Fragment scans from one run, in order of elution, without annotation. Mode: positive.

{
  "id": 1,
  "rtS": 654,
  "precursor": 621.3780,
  "mz": [619.4253, 619.3657, 574.3613, 573.3650, 558.0274, 555.3869, 554.3915, 553.3909, 540.0048, 348.1269, 314.1830, 313.1815, 263.1957, 190.9865],
  "intensity": [7, 23, 7, 6, 7, 11, 10, 35, 10, 7, 20, 100, 11, 6]
}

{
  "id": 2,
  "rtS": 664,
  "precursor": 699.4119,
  "mz": [699.4133, 553.8439, 553.3906, 452.1699, 438.8114, 313.1797, 253.1243, 227.0547, 166.0940, 159.1572, 127.9239, 115.0796, 108.0901, 87.0446],
  "intensity": [100, 7, 9, 9, 9, 11, 7, 7, 10, 7, 7, 8, 9, 7]
}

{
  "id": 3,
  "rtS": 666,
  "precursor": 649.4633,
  "mz": [649.4637, 647.6099, 647.4473, 589.4344, 537.3467, 429.2616, 264.2715, 231.0801, 214.0869, 213.0765, 211.0785, 185.0932, 105.0042, 83.9513],
  "intensity": [100, 12, 36, 10, 17, 11, 21, 11, 13, 18, 10, 10, 11, 11]
}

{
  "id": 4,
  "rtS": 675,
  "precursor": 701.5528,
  "mz": [701.5526, 698.5077, 672.3845, 671.3671, 656.3685, 645.3730, 645.3583, 522.5319, 271.2628, 256.8256, 239.7511, 204.9920, 180.8932, 87.0429],
  "intensity": [100, 16, 20, 40, 13, 15, 13, 17, 13, 16, 13, 14, 15, 15]
}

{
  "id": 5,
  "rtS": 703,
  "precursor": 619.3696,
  "mz": [619.3622, 573.3585, 555.6011, 540.0178, 510.9550, 505.2867, 421.4162, 357.8901, 345.3255, 322.9669, 311.3172, 267.1310, 176.1553, 127.1319],
  "intensity": [100, 20, 17, 14, 12, 12, 12, 15, 15, 12, 14, 15, 13, 14]
}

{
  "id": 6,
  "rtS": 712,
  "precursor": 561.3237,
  "mz": [561.3248, 559.5233, 559.3856, 540.0146, 515.3292, 490.9210, 464.2762, 432.9975, 310.3215, 283.1505, 282.2781, 281.3071, 265.2172, 195.0962],
  "intensity": [100, 36, 63, 11, 27, 14, 13, 12, 11, 12, 20, 12, 14, 12]
}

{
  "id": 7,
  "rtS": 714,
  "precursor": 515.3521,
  "mz": [515.3544, 513.5175, 513.3419, 512.4865, 291.3058, 284.2581, 283.2669, 256.2838, 256.2616, 228.2302, 213.8861, 212.2467, 162.9080, 136.0483],
  "intensity": [100, 18, 14, 13, 14, 13, 21, 13, 15, 15, 13, 13, 12, 14]
}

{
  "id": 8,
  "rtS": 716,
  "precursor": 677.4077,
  "mz": [677.4040, 675.5303, 674.6780, 512.2971, 493.1727, 405.2256, 383.2436, 371.1582, 363.7904, 282.2706, 264.2769, 252.2738, 144.1745, 137.1332],
  "intensity": [100, 15, 13, 13, 15, 14, 13, 14, 13, 13, 17, 13, 16, 15]
}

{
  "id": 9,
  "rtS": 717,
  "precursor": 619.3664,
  "mz": [619.3691, 573.3549, 558.0090, 536.9647, 483.2690, 477.2357, 439.3403, 437.2387, 418.9904, 232.1692, 227.1984, 208.1802, 163.1493, 137.0542],
  "intensity": [100, 30, 30, 31, 34, 36, 31, 28, 28, 64, 30, 32, 30, 32]
}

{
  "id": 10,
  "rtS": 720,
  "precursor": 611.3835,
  "mz": [609.3430, 585.3860, 566.5615, 554.4434, 510.9899, 472.9900, 397.2512, 357.0739, 341.3065, 306.1578, 258.1621, 203.1254, 190.8986, 145.0929],
  "intensity": [100, 11, 12, 14, 12, 14, 14, 15, 13, 13, 14, 13, 14, 14]
}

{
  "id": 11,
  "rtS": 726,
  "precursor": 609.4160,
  "mz": [609.4175, 607.4277, 606.4750, 563.5424, 415.0414, 292.1620, 250.8936, 200.1232, 135.0073, 124.0907, 123.1161, 90.9735, 87.0429, 45.9060],
  "intensity": [100, 14, 23, 13, 14, 13, 12, 13, 15, 16, 12, 14, 12, 17]
}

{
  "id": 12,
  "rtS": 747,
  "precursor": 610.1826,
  "mz": [418.9993, 416.0347, 415.0356, 357.0662, 356.0688, 355.0696, 299.0588, 285.0100, 281.0524, 266.9994, 239.0962, 225.0433, 221.0824, 149.0454],
  "intensity": [34, 20, 22, 27, 34, 100, 70, 65, 39, 28, 42, 23, 64, 43]
}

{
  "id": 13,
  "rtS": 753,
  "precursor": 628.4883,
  "mz": [578.9586, 562.5069, 561.5040, 560.5026, 552.8293, 542.4789, 459.4441, 393.0348, 360.3340, 349.1770, 341.3614, 251.1327, 136.0670, 123.0872],
  "intensity": [7, 11, 39, 100, 7, 7, 7, 7, 9, 11, 7, 7, 8, 9]
}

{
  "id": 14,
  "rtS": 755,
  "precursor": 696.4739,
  "mz": [694.6204, 634.9802, 599.4998, 562.5250, 561.5080, 560.5039, 538.5813, 311.2942, 299.3203, 280.1581, 242.2880, 203.0471, 158.9619, 87.0448],
  "intensity": [15, 13, 13, 24, 25, 100, 16, 14, 14, 15, 17, 13, 14, 14]
}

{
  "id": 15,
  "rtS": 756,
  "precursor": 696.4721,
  "mz": [694.6230, 654.9916, 565.2947, 562.5017, 561.5030, 560.4996, 541.6144, 515.9994, 283.3178, 261.1811, 222.8810, 179.1145, 162.0495, 83.0849],
  "intensity": [18, 11, 11, 23, 34, 100, 11, 11, 13, 11, 11, 11, 12, 12]
}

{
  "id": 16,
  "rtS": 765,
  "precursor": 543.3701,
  "mz": [541.5573, 541.3939, 541.2761, 540.5339, 540.3970, 539.3949, 471.2191, 460.2756, 437.1145, 436.6823, 311.3004, 252.2616, 191.1019, 115.9621],
  "intensity": [36, 30, 14, 13, 100, 32, 13, 14, 14, 12, 12, 12, 15, 14]
}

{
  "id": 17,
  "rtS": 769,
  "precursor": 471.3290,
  "mz": [471.3255, 469.4526, 469.3837, 466.7990, 426.3396, 425.3264, 410.2449, 383.1247, 368.3637, 329.6964, 225.1245, 224.8264, 211.1022, 113.0989],
  "intensity": [100, 5, 9, 8, 7, 5, 7, 7, 6, 9, 9, 5, 9, 13]
}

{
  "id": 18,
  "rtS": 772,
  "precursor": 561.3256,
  "mz": [561.3277, 559.5206, 559.3859, 517.2193, 516.3247, 515.3172, 513.3387, 397.2437, 351.8236, 287.1114, 282.2715, 229.1326, 126.9212, 125.0181],
  "intensity": [100, 28, 59, 13, 15, 38, 15, 14, 14, 13, 13, 14, 14, 13]
}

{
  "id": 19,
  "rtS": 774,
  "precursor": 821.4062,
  "mz": [702.4029, 687.4945, 687.4387, 686.4365, 685.4329, 529.2899, 466.2944, 336.2419, 287.1811, 216.9200, 198.9769, 161.0812, 158.1530, 156.1405],
  "intensity": [13, 12, 20, 51, 100, 15, 13, 12, 11, 12, 13, 13, 23, 14]
}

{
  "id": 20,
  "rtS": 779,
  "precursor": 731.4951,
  "mz": [689.4536, 688.4443, 687.4409, 686.5307, 686.4372, 685.4964, 685.4316, 663.4462, 603.0139, 560.4886, 231.1590, 203.1377, 175.1329, 163.0023],
  "intensity": [13, 29, 100, 12, 85, 6, 11, 7, 6, 6, 7, 7, 6, 7]
}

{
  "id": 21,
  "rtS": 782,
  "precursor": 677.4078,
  "mz": [677.4104, 664.4573, 663.4524, 608.3987, 607.3904, 553.3397, 552.4606, 552.3299, 551.3263, 550.0803, 496.2720, 495.2648, 439.2051, 324.9951],
  "intensity": [27, 21, 66, 34, 100, 8, 8, 21, 87, 7, 21, 55, 24, 8]
}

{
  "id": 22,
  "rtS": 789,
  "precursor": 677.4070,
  "mz": [677.4069, 663.4520, 608.3965, 607.3881, 552.3301, 551.3287, 539.8760, 496.2690, 495.2658, 440.2032, 439.2080, 399.1792, 198.9298, 132.9915],
  "intensity": [17, 69, 25, 100, 20, 85, 10, 17, 50, 9, 20, 11, 8, 8]
}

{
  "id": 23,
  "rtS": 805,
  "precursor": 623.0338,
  "mz": [623.0256, 558.0086, 541.0216, 540.0065, 477.9886, 476.0010, 455.9871, 439.2529, 415.9878, 414.9900, 333.9500, 290.9272, 274.9319, 187.1461],
  "intensity": [100, 20, 28, 80, 52, 25, 31, 15, 33, 15, 15, 15, 21, 14]
}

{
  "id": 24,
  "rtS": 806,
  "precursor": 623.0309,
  "mz": [623.0340, 558.0097, 548.6445, 540.0062, 503.9187, 477.9821, 476.9872, 475.9901, 457.9851, 413.9711, 393.9625, 351.9505, 228.9757, 123.9820],
  "intensity": [98, 30, 22, 100, 23, 53, 24, 26, 28, 39, 24, 26, 27, 26]
}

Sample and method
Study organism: Homo sapiens
Instrument: maXis
Preparation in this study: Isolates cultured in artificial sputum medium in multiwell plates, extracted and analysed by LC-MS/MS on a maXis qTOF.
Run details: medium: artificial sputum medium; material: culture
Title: CF Strains ASM Media
Tags: Cystic Fibrosis, isolates, pathogen
